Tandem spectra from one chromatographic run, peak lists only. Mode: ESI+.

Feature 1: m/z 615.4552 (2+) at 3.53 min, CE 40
<mz>89.061 90.638 107.749 117.092 133.086 172.173 177.113 215.285 221.138 301.807 374.072</mz>
<intensity>100 15 18 17 59 15 28 18 17 39 14</intensity>

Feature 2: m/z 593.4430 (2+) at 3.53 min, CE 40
<mz>87.045 89.060 117.092 133.086 177.113 221.139 255.579 267.403 301.777 301.811 352.190 467.767 856.485 1126.817</mz>
<intensity>13 100 13 52 19 22 9 10 17 11 9 9 9 11</intensity>

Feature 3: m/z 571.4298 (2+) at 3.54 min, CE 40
<mz>85.102 87.045 89.060 102.068 117.091 133.086 177.113 215.806 220.344 221.139 301.790 394.410 428.262 621.696</mz>
<intensity>15 10 100 7 10 60 37 7 8 14 37 7 8 7</intensity>

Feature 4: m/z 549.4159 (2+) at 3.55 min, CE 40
<mz>80.055 85.102 87.045 89.060 111.950 133.086 177.113 221.138 301.804 376.044 823.801 933.161 964.141</mz>
<intensity>7 15 14 100 6 49 36 16 32 7 8 8 9</intensity>

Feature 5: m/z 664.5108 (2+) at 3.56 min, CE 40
<mz>102.128 115.112 117.092 173.154 175.134 197.666 225.935 231.197 233.176 258.393 301.801 944.448 959.038</mz>
<intensity>17 27 60 100 32 16 15 32 19 16 43 20 18</intensity>

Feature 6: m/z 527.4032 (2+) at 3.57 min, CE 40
<mz>73.029 80.337 81.461 85.102 88.113 89.060 133.086 139.492 177.113 199.126 234.522 301.795 327.202 328.202</mz>
<intensity>13 7 8 12 10 100 47 7 15 10 8 13 8 8</intensity>

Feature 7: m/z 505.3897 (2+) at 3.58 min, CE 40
<mz>71.087 73.029 77.383 83.087 85.102 89.061 99.303 133.086 177.112 301.776 301.807 395.380</mz>
<intensity>14 13 9 8 11 100 10 31 17 14 14 9</intensity>

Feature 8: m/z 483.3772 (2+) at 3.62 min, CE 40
<mz>71.086 85.102 87.045 89.061 95.838 102.128 133.086 177.113 283.175 284.180 301.779 340.210 638.489 832.423</mz>
<intensity>18 15 12 100 14 15 53 32 12 12 17 14 13 13</intensity>

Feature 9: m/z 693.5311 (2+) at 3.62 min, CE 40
<mz>102.129 115.112 117.091 121.223 127.437 173.154 175.132 231.197 233.175 244.154 301.809 409.197 644.764 1118.826</mz>
<intensity>19 26 34 20 15 100 20 31 24 15 56 17 16 18</intensity>

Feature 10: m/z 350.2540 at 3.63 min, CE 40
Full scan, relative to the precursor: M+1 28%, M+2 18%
<mz>87.015 105.074 109.032 113.060 115.095 133.105 139.120 143.090 166.209 171.120 195.175 218.158 301.801 350.254</mz>
<intensity>13 81 16 25 16 65 13 11 12 100 11 22 60 32</intensity>

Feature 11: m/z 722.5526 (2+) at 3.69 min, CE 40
<mz>115.076 115.112 117.092 169.406 173.154 175.134 184.074 202.045 204.073 231.197 233.175 237.123 301.798 1108.421</mz>
<intensity>11 26 38 12 63 20 100 11 11 23 24 10 15 12</intensity>

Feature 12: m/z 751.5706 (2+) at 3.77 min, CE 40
<mz>117.092 125.000 173.154 184.074 185.077 233.174 751.573</mz>
<intensity>4 17 10 100 17 4 30</intensity>

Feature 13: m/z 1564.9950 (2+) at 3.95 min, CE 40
<mz>227.176 301.779 308.197 324.230 326.245 379.236 393.289 421.281 534.368 605.404 676.439 1072.711 1564.990 2057.247</mz>
<intensity>14 10 17 10 7 7 6 19 8 10 8 7 100 6</intensity>

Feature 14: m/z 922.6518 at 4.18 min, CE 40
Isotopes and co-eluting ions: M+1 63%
<mz>85.102 102.128 339.289</mz>
<intensity>5 100 5</intensity>

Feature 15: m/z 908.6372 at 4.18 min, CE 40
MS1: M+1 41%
<mz>88.113</mz>
<intensity>100</intensity>

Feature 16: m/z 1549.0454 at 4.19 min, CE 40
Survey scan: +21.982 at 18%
<mz>125.000 184.074 728.523</mz>
<intensity>21 100 29</intensity>

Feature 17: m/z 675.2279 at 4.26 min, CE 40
<mz>86.097 125.000 184.074</mz>
<intensity>17 12 100</intensity>

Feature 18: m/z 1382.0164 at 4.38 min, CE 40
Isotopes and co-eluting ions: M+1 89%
<mz>98.985 125.000 184.074 678.508 704.524 1382.027</mz>
<intensity>5 21 100 15 15 12</intensity>

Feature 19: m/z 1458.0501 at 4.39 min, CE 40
<mz>125.000 184.074 704.523 754.539 1458.056</mz>
<intensity>20 100 17 17 12</intensity>

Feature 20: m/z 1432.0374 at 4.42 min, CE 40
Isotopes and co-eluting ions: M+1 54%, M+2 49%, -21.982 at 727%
<mz>98.985 125.000 184.074 704.523 728.523 1432.039</mz>
<intensity>5 20 100 17 18 13</intensity>

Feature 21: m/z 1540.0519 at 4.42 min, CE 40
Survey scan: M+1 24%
<mz>125.000 184.074 185.077 704.524 705.526</mz>
<intensity>21 100 7 18 15</intensity>

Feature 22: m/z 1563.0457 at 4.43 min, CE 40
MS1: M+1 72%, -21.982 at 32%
<mz>125.000 184.074 704.524</mz>
<intensity>19 100 30</intensity>

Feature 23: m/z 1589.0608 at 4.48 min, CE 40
<mz>125.000 184.074 704.523</mz>
<intensity>20 100 29</intensity>

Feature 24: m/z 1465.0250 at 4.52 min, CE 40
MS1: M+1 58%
<mz>125.000 184.074 185.077 704.524 705.526 730.539 731.542</mz>
<intensity>20 100 8 10 8 10 10</intensity>

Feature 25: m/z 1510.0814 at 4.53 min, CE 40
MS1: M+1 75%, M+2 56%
<mz>125.000 184.074 730.539 780.554 1510.085</mz>
<intensity>22 100 15 15 10</intensity>

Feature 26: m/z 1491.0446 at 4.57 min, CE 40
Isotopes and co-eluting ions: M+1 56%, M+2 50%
<mz>125.000 184.073 185.077 730.539 731.542</mz>
<intensity>20 100 7 21 19</intensity>

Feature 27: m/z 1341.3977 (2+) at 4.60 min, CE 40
<mz>199.181 211.144 227.175 228.135 242.150 310.213 559.361 763.508 862.574 933.614 1252.839 1253.844 1748.185 1749.176</mz>
<intensity>34 100 29 32 28 49 25 32 24 37 34 25 31 31</intensity>

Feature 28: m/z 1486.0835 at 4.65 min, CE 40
<mz>125.000 184.073 730.538 756.554 1486.085</mz>
<intensity>22 100 19 20 14</intensity>

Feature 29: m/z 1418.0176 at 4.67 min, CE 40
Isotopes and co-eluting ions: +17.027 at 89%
<mz>125.000 184.074 730.539</mz>
<intensity>20 100 31</intensity>

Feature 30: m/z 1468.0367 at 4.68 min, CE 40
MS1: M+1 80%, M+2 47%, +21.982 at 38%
<mz>125.000 184.074 730.539</mz>
<intensity>20 100 35</intensity>

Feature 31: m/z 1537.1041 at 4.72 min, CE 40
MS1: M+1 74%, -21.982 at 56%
<mz>125.000 184.074 185.077 730.540 731.541 756.554 757.557 780.554 781.556 806.570 807.573 1537.105</mz>
<intensity>21 100 7 5 5 5 5 5 5 5 6 14</intensity>

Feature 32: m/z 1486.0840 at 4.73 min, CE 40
<mz>125.000 184.073 730.538 756.554 1486.084</mz>
<intensity>22 100 17 17 12</intensity>

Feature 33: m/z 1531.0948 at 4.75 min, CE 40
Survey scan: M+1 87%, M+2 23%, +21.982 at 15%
<mz>125.000 184.074 185.077 756.555 757.558</mz>
<intensity>19 100 7 18 17</intensity>

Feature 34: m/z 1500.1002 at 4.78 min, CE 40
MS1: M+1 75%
<mz>125.000 184.074 744.555 756.554 1500.103</mz>
<intensity>22 100 11 11 12</intensity>

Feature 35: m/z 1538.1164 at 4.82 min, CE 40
<mz>125.000 184.074 756.555 782.570 1538.118</mz>
<intensity>20 100 15 16 13</intensity>

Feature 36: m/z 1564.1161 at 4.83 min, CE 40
<mz>125.000 184.074 185.077 703.575 704.579</mz>
<intensity>19 100 7 5 5</intensity>

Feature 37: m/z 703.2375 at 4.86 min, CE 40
<mz>60.082 86.097 125.000 184.074</mz>
<intensity>5 24 17 100</intensity>

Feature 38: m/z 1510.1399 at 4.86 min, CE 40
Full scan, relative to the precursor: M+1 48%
<mz>125.000 184.073 185.077 806.570 807.573 1510.141</mz>
<intensity>20 100 6 5 7 5</intensity>

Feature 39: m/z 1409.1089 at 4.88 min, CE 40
<mz>98.985 125.000 184.073 703.575 706.537 1409.112</mz>
<intensity>5 20 100 7 10 6</intensity>

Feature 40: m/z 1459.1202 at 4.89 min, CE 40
<mz>125.000 184.073 703.575 756.554 1459.123</mz>
<intensity>19 100 8 12 6</intensity>

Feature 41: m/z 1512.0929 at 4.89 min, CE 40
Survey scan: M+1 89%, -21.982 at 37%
<mz>125.000 184.073 706.538 756.554 806.569 1512.104</mz>
<intensity>22 100 10 12 10 13</intensity>

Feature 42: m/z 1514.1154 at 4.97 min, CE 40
<mz>125.000 184.073 185.077 732.554 733.557 782.570 783.573</mz>
<intensity>22 100 7 9 8 8 9</intensity>

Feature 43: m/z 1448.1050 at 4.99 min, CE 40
<mz>125.000 184.074 185.077 716.560 717.563 732.554 733.558</mz>
<intensity>22 100 7 12 11 6 7</intensity>

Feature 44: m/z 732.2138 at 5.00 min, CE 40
<mz>60.082 86.097 125.000 184.074</mz>
<intensity>5 22 15 100</intensity>

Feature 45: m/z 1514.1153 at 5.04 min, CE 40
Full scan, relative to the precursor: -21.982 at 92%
<mz>125.000 184.073 185.076 732.553 733.557 782.569 783.572</mz>
<intensity>24 100 6 9 8 8 9</intensity>

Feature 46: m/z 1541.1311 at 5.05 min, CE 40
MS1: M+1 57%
<mz>125.000 184.073 185.077 758.570 759.572 782.569 783.573 1541.136</mz>
<intensity>23 100 6 8 8 8 8 13</intensity>

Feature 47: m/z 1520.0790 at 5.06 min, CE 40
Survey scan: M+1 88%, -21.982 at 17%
<mz>125.000 184.073 185.077 732.554 758.570</mz>
<intensity>20 100 5 10 23</intensity>

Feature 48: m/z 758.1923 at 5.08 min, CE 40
<mz>60.082 86.097 125.000 184.074</mz>
<intensity>4 19 12 100</intensity>

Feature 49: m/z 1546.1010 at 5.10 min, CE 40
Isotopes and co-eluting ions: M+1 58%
<mz>125.000 184.074 185.077 732.556 733.558 734.561 758.571</mz>
<intensity>20 100 5 5 7 4 22</intensity>

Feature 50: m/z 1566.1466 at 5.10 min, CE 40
<mz>125.000 184.074 185.077 758.571 759.573 808.586 809.589</mz>
<intensity>22 100 6 10 9 10 11</intensity>

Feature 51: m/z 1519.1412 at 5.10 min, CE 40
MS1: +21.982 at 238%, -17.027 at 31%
<mz>125.000 184.073 185.077 186.078 758.570 759.573 760.576 761.579 1519.142</mz>
<intensity>22 100 15 5 8 13 13 6 15</intensity>

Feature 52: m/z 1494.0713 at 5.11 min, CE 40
<mz>125.000 184.073 185.077 186.078 732.554</mz>
<intensity>22 100 7 4 24</intensity>

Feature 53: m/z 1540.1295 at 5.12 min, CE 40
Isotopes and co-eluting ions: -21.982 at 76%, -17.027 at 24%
<mz>125.000 184.073 732.554 808.585 1540.133</mz>
<intensity>22 100 16 17 14</intensity>

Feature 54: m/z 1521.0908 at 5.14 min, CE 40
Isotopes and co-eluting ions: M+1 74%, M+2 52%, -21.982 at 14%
<mz>125.000 184.074 185.077 732.554 733.558 758.570 759.573</mz>
<intensity>20 100 7 9 7 11 11</intensity>

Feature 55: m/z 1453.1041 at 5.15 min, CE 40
<mz>125.000 184.073 185.077 720.554 721.558 732.554 733.557 1453.104</mz>
<intensity>21 100 7 8 8 12 9 17</intensity>

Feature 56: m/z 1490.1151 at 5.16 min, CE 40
<mz>125.000 184.073 732.554 758.570 1490.117</mz>
<intensity>20 100 18 18 15</intensity>

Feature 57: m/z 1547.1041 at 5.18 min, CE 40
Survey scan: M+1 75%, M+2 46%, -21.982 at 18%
<mz>125.000 184.074 185.077 758.570 759.573</mz>
<intensity>22 100 7 18 17</intensity>

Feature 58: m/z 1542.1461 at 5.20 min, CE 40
<mz>125.000 184.073 758.569 784.584 1542.146</mz>
<intensity>23 100 15 15 12</intensity>

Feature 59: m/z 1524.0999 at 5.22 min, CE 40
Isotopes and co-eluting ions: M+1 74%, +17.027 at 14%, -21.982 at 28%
<mz>125.000 184.073 784.585</mz>
<intensity>20 100 25</intensity>

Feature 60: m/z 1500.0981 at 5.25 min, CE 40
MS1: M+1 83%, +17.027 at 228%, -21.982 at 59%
<mz>125.000 184.073 742.574 758.569 784.585</mz>
<intensity>21 100 6 5 19</intensity>

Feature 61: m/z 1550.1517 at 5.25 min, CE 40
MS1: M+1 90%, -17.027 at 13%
<mz>125.000 184.073 758.570 784.585 792.590 1550.154</mz>
<intensity>21 100 6 12 12 7</intensity>

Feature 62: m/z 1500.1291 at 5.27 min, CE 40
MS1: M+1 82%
<mz>125.000 184.073 716.559 742.575 784.586 1500.140</mz>
<intensity>22 100 5 4 15 7</intensity>

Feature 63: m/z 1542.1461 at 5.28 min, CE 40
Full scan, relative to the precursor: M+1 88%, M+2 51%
<mz>125.000 184.073 758.570 784.585 1542.149</mz>
<intensity>23 100 17 18 14</intensity>

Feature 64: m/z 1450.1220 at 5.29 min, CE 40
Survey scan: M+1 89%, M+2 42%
<mz>125.000 184.073 185.077 692.559 693.563 758.570 759.573</mz>
<intensity>21 100 7 11 10 6 7</intensity>

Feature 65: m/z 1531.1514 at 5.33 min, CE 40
<mz>125.000 184.073 185.077 746.570 747.573 784.586 785.589 1531.152</mz>
<intensity>22 100 6 9 8 10 9 16</intensity>

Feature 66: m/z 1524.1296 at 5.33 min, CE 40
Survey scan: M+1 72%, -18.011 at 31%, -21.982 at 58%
<mz>125.000 184.073 758.570 766.575 1524.142</mz>
<intensity>20 100 24 8 5</intensity>

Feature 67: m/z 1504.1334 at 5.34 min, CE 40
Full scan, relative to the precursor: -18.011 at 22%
<mz>125.000 184.073 746.570 758.570 1504.137</mz>
<intensity>21 100 14 14 15</intensity>

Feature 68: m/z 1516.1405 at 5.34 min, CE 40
<mz>125.000 184.073 626.523 758.570 1516.136</mz>
<intensity>20 100 5 26 12</intensity>

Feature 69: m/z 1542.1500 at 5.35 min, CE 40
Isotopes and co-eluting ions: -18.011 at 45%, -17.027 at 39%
<mz>125.000 184.073 185.077 758.570 759.573 784.586 785.589</mz>
<intensity>21 100 7 10 9 10 10</intensity>

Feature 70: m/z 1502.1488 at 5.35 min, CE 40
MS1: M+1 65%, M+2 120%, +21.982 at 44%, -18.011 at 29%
<mz>125.000 184.073 185.077 718.574 784.586 1502.152</mz>
<intensity>21 100 4 14 9 12</intensity>

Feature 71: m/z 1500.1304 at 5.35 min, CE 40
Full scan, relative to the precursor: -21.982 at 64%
<mz>125.000 184.073 716.559 784.586 1500.141</mz>
<intensity>21 100 8 18 8</intensity>

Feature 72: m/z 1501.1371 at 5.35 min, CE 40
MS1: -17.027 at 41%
<mz>125.000 184.073 185.077 716.560 784.585 785.589 1501.142</mz>
<intensity>21 100 6 4 9 10 9</intensity>

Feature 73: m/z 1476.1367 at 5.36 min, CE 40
<mz>125.000 184.073 718.574 758.570 1476.137</mz>
<intensity>21 100 16 10 12</intensity>

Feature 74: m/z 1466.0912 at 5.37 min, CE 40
<mz>125.000 184.074 185.077 718.574 719.578</mz>
<intensity>19 100 9 18 17</intensity>

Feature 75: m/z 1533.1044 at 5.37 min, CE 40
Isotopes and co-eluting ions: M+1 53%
<mz>125.000 184.073 185.077 784.586 785.589</mz>
<intensity>23 100 8 14 14</intensity>

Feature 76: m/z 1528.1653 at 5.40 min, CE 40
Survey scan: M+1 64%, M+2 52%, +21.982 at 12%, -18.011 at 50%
<mz>125.000 184.073 718.574 744.590 810.601 1528.167</mz>
<intensity>21 100 12 6 7 14</intensity>

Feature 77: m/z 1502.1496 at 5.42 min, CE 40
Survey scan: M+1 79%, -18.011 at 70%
<mz>125.000 184.073 718.574 784.586 1502.153</mz>
<intensity>22 100 17 10 12</intensity>

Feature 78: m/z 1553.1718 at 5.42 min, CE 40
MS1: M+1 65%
<mz>125.000 184.073 185.077 768.591 769.594 784.586 785.589 1553.174</mz>
<intensity>21 100 7 9 10 5 5 11</intensity>

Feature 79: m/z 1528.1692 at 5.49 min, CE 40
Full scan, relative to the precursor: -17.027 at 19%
<mz>125.000 184.073 185.077 718.575 719.578 810.601 811.604</mz>
<intensity>22 100 7 9 8 5 5</intensity>

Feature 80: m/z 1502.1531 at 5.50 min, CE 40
<mz>125.000 184.073 185.077 718.574 719.578 784.585 785.588</mz>
<intensity>23 100 7 12 11 6 7</intensity>

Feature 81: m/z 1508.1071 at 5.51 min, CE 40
<mz>125.000 184.073 185.077 784.586 785.589</mz>
<intensity>21 100 6 18 18</intensity>

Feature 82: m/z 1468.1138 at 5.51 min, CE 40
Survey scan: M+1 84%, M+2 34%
<mz>125.000 184.073 744.590</mz>
<intensity>20 100 30</intensity>

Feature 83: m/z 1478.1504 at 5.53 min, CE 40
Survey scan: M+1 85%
<mz>125.000 184.073 734.569 744.590 1478.153</mz>
<intensity>21 100 11 20 13</intensity>

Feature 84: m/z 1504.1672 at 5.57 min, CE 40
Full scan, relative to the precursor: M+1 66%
<mz>125.000 184.073 734.569 744.590 760.585 770.605 1504.167</mz>
<intensity>21 100 5 12 7 8 14</intensity>

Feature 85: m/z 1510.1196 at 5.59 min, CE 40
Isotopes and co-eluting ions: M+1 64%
<mz>125.000 184.073 760.585</mz>
<intensity>22 100 33</intensity>

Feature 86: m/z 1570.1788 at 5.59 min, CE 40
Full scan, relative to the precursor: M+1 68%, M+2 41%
<mz>125.000 184.073 760.585 810.601 1570.180</mz>
<intensity>20 100 15 16 13</intensity>

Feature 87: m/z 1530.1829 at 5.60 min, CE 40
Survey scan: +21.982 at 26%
<mz>125.000 184.073 760.585 770.606 1530.182</mz>
<intensity>22 100 10 16 14</intensity>

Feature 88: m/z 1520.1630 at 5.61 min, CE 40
<mz>125.000 184.073 185.077 760.585 761.588</mz>
<intensity>22 100 6 20 20</intensity>

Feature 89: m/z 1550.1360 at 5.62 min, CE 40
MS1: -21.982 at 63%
<mz>125.000 184.073 185.077 760.585 761.589</mz>
<intensity>21 100 7 21 20</intensity>

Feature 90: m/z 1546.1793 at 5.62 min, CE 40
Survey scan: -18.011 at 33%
<mz>125.000 184.073 185.077 760.585 761.588 786.600 787.604</mz>
<intensity>24 100 7 10 9 9 9</intensity>

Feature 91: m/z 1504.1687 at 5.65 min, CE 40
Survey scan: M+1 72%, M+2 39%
<mz>125.000 184.073 744.590 760.585 1504.169</mz>
<intensity>21 100 16 11 12</intensity>

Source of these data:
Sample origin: Homo sapiens
Acquired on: Thermo Q Exactive HF hybrid Orbitrap
Treatment: mock infection (DMEM only)
Material: A549 cells
Time: 4 days
Strain: A549
Project: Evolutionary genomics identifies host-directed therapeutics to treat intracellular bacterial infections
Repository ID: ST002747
